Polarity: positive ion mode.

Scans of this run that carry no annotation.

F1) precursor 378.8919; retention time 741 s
195.123:810 196.976:275 203.869:425 205.093:268 208.880:385 218.849:299 222.866:252 224.898:244 225.049:244 226.896:614 232.072:598 243.943:551 267.931:315 275.240:252 276.239:244 278.928:370 294.922:260 295.924:378 310.925:260 333.046:440 337.974:999 345.265:236

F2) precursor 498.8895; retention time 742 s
216.921:51 225.051:341 226.952:999 226.976:74 226.989:78 227.046:45 274.941:35 281.911:68 283.173:74 293.041:42 294.048:47 294.934:83 294.940:82 294.944:85 302.918:65 327.008:36 333.914:39 361.027:78 362.924:159 384.857:37 430.905:41 487.806:37

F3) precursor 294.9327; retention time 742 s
203.070:123 203.120:79 203.847:37 221.096:64 225.051:872 225.076:180 225.091:82 226.954:999 235.894:71 236.101:64 237.029:75 238.873:86 244.284:67 245.081:153 266.234:123 267.234:86 277.177:71 286.756:45 293.116:165 293.203:105 293.247:105 293.289:97

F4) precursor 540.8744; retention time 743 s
200.953:725 203.031:104 226.950:551 265.049:143 309.027:201 327.206:380 335.036:154 336.924:999 338.946:157 339.152:140 362.922:218 379.026:224 386.893:126 400.011:104 404.910:258 404.927:109 428.009:109 428.966:101 444.895:118 450.218:115 472.937:129 492.893:120

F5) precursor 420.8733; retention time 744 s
196.109:135 200.950:336 206.901:202 216.922:999 220.930:139 226.950:629 226.971:154 227.951:178 236.895:163 239.154:274 267.097:149 278.994:144 285.002:144 288.926:250 293.208:178 304.873:149 336.372:183 339.011:144 341.273:279 353.138:159 357.981:135 365.273:139

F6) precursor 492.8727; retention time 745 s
200.950:156 220.937:139 226.950:491 257.959:79 270.956:105 274.935:134 288.891:86 288.926:999 288.969:79 305.879:81 306.943:86 310.232:81 327.024:110 331.919:115 343.059:93 356.910:132 357.142:108 413.004:91 418.890:103 419.356:96 424.900:103 459.211:98

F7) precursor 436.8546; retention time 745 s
198.955:95 208.867:87 209.115:95 216.912:117 226.951:101 232.907:289 239.146:999 240.146:158 242.934:90 246.942:147 277.141:87 291.117:84 299.016:87 300.883:133 305.144:98 305.159:163 306.785:117 317.895:93 338.937:87 342.977:95 359.251:106 366.982:109

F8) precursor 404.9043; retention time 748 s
198.955:160 200.892:160 200.950:999 201.105:210 216.951:166 218.883:188 225.157:199 226.949:221 227.130:166 242.929:155 267.106:193 267.972:188 276.143:182 286.896:171 288.186:171 320.014:160 337.218:177 345.127:260 360.325:353 377.896:160 379.022:292 379.035:237

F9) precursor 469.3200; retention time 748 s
197.021:174 200.956:163 226.946:227 238.904:212 245.120:371 246.123:220 262.932:193 267.101:212 283.173:999 284.178:220 286.139:284 287.862:140 292.929:182 294.929:166 316.870:151 321.003:212 331.932:182 334.952:189 345.089:140 375.018:159 381.794:182 387.979:197

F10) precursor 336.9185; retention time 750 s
194.869:218 197.894:190 209.186:218 223.905:197 224.909:225 225.054:999 226.934:190 228.070:260 236.880:324 240.228:239 245.116:289 245.136:415 247.113:225 254.888:225 257.229:204 264.986:197 265.260:204 291.857:204 295.893:197 305.202:197 321.322:331 333.249:239

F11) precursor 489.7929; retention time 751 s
201.049:139 216.918:576 218.917:350 222.946:139 225.053:164 226.952:999 275.938:171 278.970:179 285.814:142 288.922:372 288.932:397 304.903:124 327.014:175 329.040:120 345.957:124 347.179:139 370.231:131 375.240:120 425.941:142 429.844:131 444.984:164 471.796:168

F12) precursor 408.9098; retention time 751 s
195.120:999 195.145:152 196.145:289 197.126:166 215.854:152 225.060:201 226.940:318 226.953:543 232.078:166 239.143:176 251.225:152 254.878:157 270.990:215 272.940:485 272.965:152 273.940:230 279.160:157 305.919:176 346.079:157 347.995:196 359.367:157 379.026:191
